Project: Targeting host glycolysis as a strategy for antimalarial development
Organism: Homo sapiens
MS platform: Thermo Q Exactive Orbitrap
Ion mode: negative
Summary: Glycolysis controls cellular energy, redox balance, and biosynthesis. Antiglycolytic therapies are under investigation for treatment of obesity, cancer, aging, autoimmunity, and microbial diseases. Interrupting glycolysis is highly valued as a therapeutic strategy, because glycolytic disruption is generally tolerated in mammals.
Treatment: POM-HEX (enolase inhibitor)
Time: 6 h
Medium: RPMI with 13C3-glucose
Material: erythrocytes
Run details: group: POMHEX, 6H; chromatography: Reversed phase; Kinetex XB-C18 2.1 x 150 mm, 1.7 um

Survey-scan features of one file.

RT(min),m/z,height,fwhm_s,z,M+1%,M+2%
1.15,120.926,3.8e5,3,-,-,-
1.15,204.047,2.4e5,2,-,-,-
1.15,160.020,1.8e5,3,-,-,-
1.15,258.764,1.6e5,4,-,-,-
1.15,164.953,1.5e5,3,-,-,-
1.15,264.837,1.5e5,4,-,-,-
1.15,205.017,1.5e5,3,-,-,-
1.15,348.837,1.4e5,4,-,-,-
1.15,250.860,1.4e5,3,-,-,-
1.15,184.959,1.3e5,2,-,-,-
1.15,161.993,1.3e5,3,-,-,-
1.15,276.863,1.2e5,3,-,-,-
1.15,346.840,1.2e5,3,-,-,-
1.15,266.963,8.9e4,5,-,-,-
1.16,116.971,4.8e6,4,1,2,31
1.16,92.033,4.4e6,9,-,-,-
1.16,127.000,4.1e6,10,1,4,-
1.16,132.945,2.1e6,11,1,2,35
1.16,272.097,1.4e6,3,1,9,-
1.16,171.026,1.4e6,3,1,8,-
1.16,269.087,1.1e6,3,1,12,-
1.16,128.034,1.1e6,6,1,6,-
1.16,174.036,3.1e5,3,-,-,-
1.16,128.958,3.0e5,4,-,-,-
1.16,187.000,2.5e5,4,-,-,-
1.16,275.107,2.4e5,3,-,-,-
1.16,213.048,1.8e5,3,-,-,-
1.16,298.910,1.8e5,3,-,-,-
1.16,198.974,1.7e5,3,-,-,-
1.16,200.932,1.7e5,5,-,-,-
1.16,288.882,1.7e5,3,-,-,-
1.16,272.908,1.7e5,3,-,-,-
1.16,282.936,1.7e5,3,-,-,-
1.16,218.993,1.6e5,4,-,-,-
1.16,370.884,1.5e5,3,-,-,-
1.16,290.879,1.5e5,3,-,-,-
1.16,266.834,1.5e5,3,-,-,-
1.16,380.913,1.5e5,3,-,-,-
1.16,172.984,1.5e5,3,-,-,-
1.16,356.869,1.4e5,3,-,-,-
1.16,364.811,1.4e5,3,-,-,-
1.16,372.882,1.1e5,3,-,-,-
1.16,186.037,1.1e5,3,-,-,-
1.16,306.853,1.0e5,3,-,-,-
1.16,396.887,9.9e4,3,-,-,-
1.16,280.978,9.9e4,3,-,-,-
1.16,364.939,9.9e4,5,-,-,-
1.16,372.843,9.6e4,3,-,-,-
1.16,362.814,9.2e4,9,-,-,-
1.16,274.905,8.6e4,9,-,-,-
1.16,217.011,8.4e4,3,-,-,-
1.16,314.884,8.2e4,7,-,-,-
1.16,176.008,6.8e4,9,-,-,-
1.16,216.946,6.4e4,10,-,-,-
1.16,220.991,6.0e4,9,-,-,-
1.16,148.050,5.8e4,5,-,-,-
1.17,237.091,9.0e7,3,1,8,5
1.17,218.042,8.8e6,8,1,4,33
1.17,215.032,8.2e6,8,1,6,32
1.17,182.065,5.8e6,3,1,3,-
1.17,179.055,5.3e6,3,1,6,-
1.17,319.094,5.0e6,3,1,11,4
1.17,311.023,4.4e6,5,1,7,41
1.17,61.987,3.6e6,3,-,-,-
1.17,295.049,3.4e6,7,1,9,34
1.17,87.007,2.9e6,3,1,6,4
1.17,145.060,2.9e6,9,1,6,-
1.17,235.075,1.9e6,3,1,9,25
1.17,305.078,1.7e6,3,-,-,-
1.17,142.974,1.6e6,11,1,4,8
1.17,321.052,1.6e6,3,1,8,-
1.17,306.076,1.5e6,5,1,10,-
1.17,71.012,1.3e6,4,1,9,-
1.17,164.054,1.1e6,9,-,-,-
1.17,161.044,9.9e5,9,-,-,-
1.17,242.086,9.4e5,3,-,-,-
1.17,119.033,9.2e5,3,-,-,-
1.17,228.071,9.1e5,3,-,-,-
1.17,113.023,8.2e5,3,-,-,-
1.17,120.037,7.8e5,3,-,-,-
1.17,225.061,7.8e5,3,1,7,-
1.17,497.171,7.3e5,3,-,-,-
1.17,116.033,7.3e5,3,-,-,-
1.17,101.023,7.3e5,18,-,-,-
1.17,90.017,7.2e5,3,-,-,-
1.17,122.974,7.1e5,3,-,-,-
1.17,238.089,5.7e5,3,-,-,-
1.17,223.019,5.3e5,18,-,-,-
1.17,74.022,5.2e5,3,-,-,-
1.17,420.164,5.0e5,3,-,-,-
1.17,417.154,5.0e5,3,-,-,-
1.17,102.026,4.7e5,10,-,-,-
1.17,143.033,4.6e5,3,-,-,-
1.17,393.027,4.3e5,3,-,-,-
1.17,216.026,4.2e5,3,-,-,-
1.17,349.104,4.0e5,3,-,-,-
1.17,401.097,4.0e5,3,-,-,-
1.17,213.016,3.8e5,3,-,-,-
1.17,177.039,3.6e5,3,-,-,-
1.17,365.078,3.6e5,2,-,-,-
